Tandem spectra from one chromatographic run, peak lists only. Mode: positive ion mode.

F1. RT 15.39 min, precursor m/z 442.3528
mass/charge:
397.2510 424.2466 239.1658 270.1826 383.2924 271.0748 379.2274 242.1710 425.1905 144.9363 221.1674 245.2527 433.4167 337.3135 263.2729 361.2840 398.1295 382.2676 281.2218 165.1085 151.1120
INTENSITY:
100 26 20 17 15 15 14 11 11 9 7 5 4 4 4 3 3 2 2 2 2

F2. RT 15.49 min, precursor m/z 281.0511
mass/charge:
263.2130 221.1581 245.1786 264.1858 123.1250 105.0695 223.2111 109.1229 225.2070 262.1590 246.0901 149.0472 155.1850 125.0392 153.1660 151.1161 137.1215 81.1151 236.1198 135.1172 183.1557 169.2161 237.2435 197.1279 165.0963
INTENSITY:
100 31 22 7 7 6 5 5 4 4 4 3 3 3 3 3 3 3 3 3 3 3 2 2 2

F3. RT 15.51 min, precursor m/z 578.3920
mass/charge:
520.4011 560.3282 533.0736 561.4431 515.4056 518.3111 448.3219 569.9229 522.3931 497.1335 530.4646 473.2545 519.0195 183.9551 542.2652 265.1656 521.4014 478.5158 534.3793 536.2382 503.8706 548.3046 334.0166 266.1980 123.0959 480.4463 528.2780 306.2721 211.0837 523.2711 465.7839 531.4496 461.4267 245.1392 175.0915 458.3443
INTENSITY:
100 75 69 47 36 25 24 24 20 17 16 15 14 14 14 13 12 12 11 10 9 9 9 9 8 7 7 7 7 7 7 7 6 6 6 6

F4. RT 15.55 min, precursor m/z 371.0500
mass/charge:
355.0755 328.9413 259.0719 195.0862 353.2066 129.0050 146.9634 241.1098 311.0446 268.2647 295.1102 329.8522 325.3949 352.2184 326.2511 354.2140 111.1193 283.0604 269.1085
INTENSITY:
100 89 59 19 19 14 14 12 11 10 9 7 6 6 5 4 4 4 2

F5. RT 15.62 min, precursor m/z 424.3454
mass/charge:
407.3022 406.2366 379.1114 361.0996 230.2334 245.2516 255.0693 263.1915 365.2747 295.1563 189.0745 269.1245 175.1470 157.0657 109.0923 179.1168 165.1215 294.2147 163.0783 283.1569 167.1083 281.1127 161.1600 309.1537 95.0742 323.2868 362.1772 199.0940 139.1227 297.2165 125.1311 111.0775 267.1346 213.1066 253.2453 241.0958
INTENSITY:
100 69 69 47 34 32 23 23 22 15 14 13 13 12 11 11 9 8 8 8 8 7 7 6 6 6 6 6 6 6 6 6 6 5 5 5

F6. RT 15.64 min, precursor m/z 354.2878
mass/charge:
103.0263 175.0312 337.1866 336.2398 309.1345 267.0381
INTENSITY:
100 77 37 11 8 2

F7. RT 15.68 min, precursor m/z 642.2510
mass/charge:
624.2678 597.4808 625.2924 598.9935 579.3956 582.2828 606.3088 502.5013
INTENSITY:
100 16 12 4 4 3 3 2

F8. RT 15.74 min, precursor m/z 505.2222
mass/charge:
488.2872 487.3072 449.0946 364.2323 460.2312 362.4007 335.2574 486.3538 363.2862 459.2849 445.4814 485.3901 442.1486 489.1921 463.3459 283.0267 447.2041 469.3104 176.9393 241.2178 281.1153 424.2492 407.2139 461.3503
INTENSITY:
100 92 19 18 12 10 10 8 7 6 6 5 5 4 4 3 3 3 3 2 2 2 2 2

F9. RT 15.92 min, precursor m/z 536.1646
mass/charge:
299.0616 281.0510 149.0448 415.0364 344.9762 359.0282 221.0842 341.0175 167.0552 223.0631 326.9650 239.0947 147.0653 184.0732 225.0426 355.0696 104.1068
INTENSITY:
100 84 61 46 24 16 13 12 12 10 9 5 5 5 4 2 2

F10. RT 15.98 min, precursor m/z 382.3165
mass/charge:
103.0290 175.0954 337.2353 364.3035 365.3473 319.2847 324.6729 346.2132 322.3119 222.2593 323.3557 326.2878 220.1797 321.1991 283.2552 279.1894 294.2121
INTENSITY:
100 58 34 28 18 11 6 5 4 4 4 3 2 2 2 2 2

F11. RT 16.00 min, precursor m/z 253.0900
mass/charge:
211.0021 235.1421 195.0634 217.1478 197.1338 236.0346 193.0941 207.2362 151.1653 212.0327 123.1355 217.7894 168.9968 225.2260 125.0686 175.0546 83.0919 133.0474 111.0984 207.8548 179.0924 153.0219 107.0900 192.2339 182.1705 109.1353 155.1361
INTENSITY:
100 99 36 23 13 12 10 9 8 8 7 6 5 5 4 4 3 3 3 3 3 3 2 2 2 2 2

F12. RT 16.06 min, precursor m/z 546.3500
mass/charge:
528.3536 184.0250 529.4167 485.3236 361.2914 501.4091 483.3699 441.1914
INTENSITY:
100 93 24 7 6 3 2 2

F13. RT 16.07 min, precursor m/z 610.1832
mass/charge:
355.0696 285.0095 221.0841 299.0617 281.0511 184.0732 149.0448 239.0946 400.9845 415.0365 418.9946 266.9991 344.9764 225.0423 425.3264
INTENSITY:
100 28 27 19 16 16 15 12 11 9 6 5 4 2 2

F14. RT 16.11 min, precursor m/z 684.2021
mass/charge:
359.0283 341.0175 149.0448 225.0427 285.0096 221.0839 355.0695 299.0615 239.0949 281.0512 400.9843 184.0733 324.9860 167.0558 418.9955 342.9966 223.0642 429.0881 266.9978 344.9787 147.0652 207.0311 277.9507 518.2587 311.2998 347.8299 390.9500 345.2845 370.4031 424.3900 519.9077 169.0040 660.1672 137.9685 147.8396 657.4633
INTENSITY:
100 70 49 45 39 36 34 23 20 15 13 11 10 10 8 8 7 6 5 4 4 4 3 3 3 3 3 2 2 2 2 2 2 2 2 2

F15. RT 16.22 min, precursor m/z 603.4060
mass/charge:
545.3630 585.4817 319.3373 558.3118 265.3109
INTENSITY:
100 11 3 2 2

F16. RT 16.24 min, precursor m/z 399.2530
mass/charge:
299.1739 255.1772 199.0348 381.3135 273.2766 339.2511 128.9459 354.0685 340.3775
INTENSITY:
100 24 13 6 5 3 3 3 3

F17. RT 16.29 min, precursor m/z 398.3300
mass/charge:
339.2838 353.3054 299.1719 380.2239 335.2657 381.3326 340.3667 199.1844 338.3763 352.2705 317.2676 271.1765 85.1108 294.7767 227.1809 310.3109 341.2730 99.9981 300.2017 255.1818 272.1097 238.2139 269.1974 321.1673 237.1423 368.9611 354.2896 355.6904 311.2711 253.2847 364.3169 256.2011 334.3821 323.0215 298.2310
INTENSITY:
100 61 37 29 19 18 14 11 10 7 6 6 6 6 5 5 4 4 4 4 4 3 3 3 3 3 3 3 3 2 2 2 2 2 2

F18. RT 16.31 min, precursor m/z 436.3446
mass/charge:
391.2658 307.1227 418.2670 282.3083 419.3434 373.3419 324.9855 141.0593
INTENSITY:
100 24 24 5 4 4 2 2

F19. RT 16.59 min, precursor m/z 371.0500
mass/charge:
328.9369 355.0320 259.0734 352.9831 195.0085 128.9771 241.1063 311.0613 147.0237 295.0052 283.0052 354.1323 268.1643 326.1413 325.2082 330.0228 268.9613 313.1183 237.1364 111.0052 315.2394 286.9086 253.0230 299.3117 161.0049
INTENSITY:
100 97 68 39 24 22 15 13 12 10 7 6 6 6 5 4 4 4 3 3 3 3 2 2 2

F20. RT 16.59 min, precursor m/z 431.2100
mass/charge:
431.2110 98.9842 225.0438 208.9529 225.0674 161.0726 95.0258 337.1928 210.9500 361.0265 281.1303 343.0147 140.9866 311.2945 320.9190 149.0442 318.9217
INTENSITY:
100 17 15 6 6 4 4 3 3 3 2 1 1 1 1 1 1

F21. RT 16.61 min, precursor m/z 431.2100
mass/charge:
320.8724 224.9704 318.9677 342.9718 413.3287 337.2959 375.2776 368.2682 321.8125 208.8801 237.0670 210.9204 161.0726 386.2634 281.1549 341.0069 226.0579 344.0274 319.8444 414.1824 140.8773 342.0635 371.0461 359.3930 412.4489 291.1363 415.1314 95.0546 385.4314 350.2634
INTENSITY:
100 91 41 31 19 15 13 12 12 10 8 8 8 6 6 5 5 5 4 4 4 4 3 3 3 3 3 2 2 2

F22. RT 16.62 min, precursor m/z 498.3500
mass/charge:
184.0731 185.0767 186.0775 480.3336 104.1069 498.3436
INTENSITY:
100 39 30 4 4 2

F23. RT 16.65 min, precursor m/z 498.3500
mass/charge:
480.3715 184.0429 185.0231 186.0228 453.2894 443.1770 435.3232 481.4634 478.4405
INTENSITY:
100 72 37 26 8 7 7 4 4

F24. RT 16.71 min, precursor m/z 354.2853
mass/charge:
103.0398 175.0636 337.3108 336.2058 309.2499 267.0143 308.2820
INTENSITY:
100 78 38 10 7 6 3

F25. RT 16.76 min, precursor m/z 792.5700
mass/charge:
607.5555 606.5540 605.6437 774.5034 651.4904 775.4152 608.6288 734.2361
INTENSITY:
100 17 14 7 6 4 3 2

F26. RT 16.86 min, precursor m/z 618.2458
mass/charge:
305.9131 600.2909 573.4738 601.2760 549.3050 306.9617 346.0642 555.4503 560.4055 537.3112
INTENSITY:
100 20 8 8 7 7 5 3 2 2

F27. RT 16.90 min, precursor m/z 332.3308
mass/charge:
287.0936 315.1847 290.2108 269.1837 314.2090 169.2180 291.1257 256.0127 185.2062 272.1804 227.1356 119.0333 255.2000 171.1441 253.1457 188.1227 251.2399 99.0565 244.2759 127.1142 232.1537 177.0569 276.1895 274.2061 167.0468 272.9857 137.0236 223.1178 257.1908 260.1280 315.9581 277.2772 291.9222 298.1490 217.8685 211.1010
INTENSITY:
100 56 40 27 18 18 11 11 9 9 8 8 8 7 5 5 5 5 5 5 4 4 4 4 4 4 4 3 3 3 3 3 3 3 3 3

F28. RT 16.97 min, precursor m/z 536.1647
mass/charge:
299.0617 281.0511 149.0448 415.0364 344.9762 359.0284 221.0840 167.0553 341.0178 223.0634 326.9655 239.0944 147.0654 225.0433 503.1064 355.0700
INTENSITY:
100 81 61 47 24 15 12 12 11 11 7 5 5 4 2 2

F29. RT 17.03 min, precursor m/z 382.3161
mass/charge:
103.0235 175.0337 364.2684 337.2010 365.1082 346.3397 327.0742 322.0311 336.3842 319.1798 340.2437 323.7126 284.2695 280.0614
INTENSITY:
100 58 32 30 10 5 5 4 3 3 3 3 2 2

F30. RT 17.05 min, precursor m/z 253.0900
mass/charge:
235.1736 210.9692 195.0774 217.2113 207.2056 197.1826 169.0965 193.1172 211.8625 179.1586 194.2005 189.2004 151.1509 123.1360 153.1344 209.1668 181.1690 141.1097 161.1201 225.0534 177.1276 137.0786 147.0938
INTENSITY:
100 61 24 22 16 14 13 11 6 5 5 5 4 4 4 3 3 3 3 3 3 2 2

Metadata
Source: Mus musculus
Mass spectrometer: LTQ Orbitrap Velos
Run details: time: 2 days; material: lung; method: lipidomics LC-MS/MS positive mode, LTQ Orbitrap Velos
Project: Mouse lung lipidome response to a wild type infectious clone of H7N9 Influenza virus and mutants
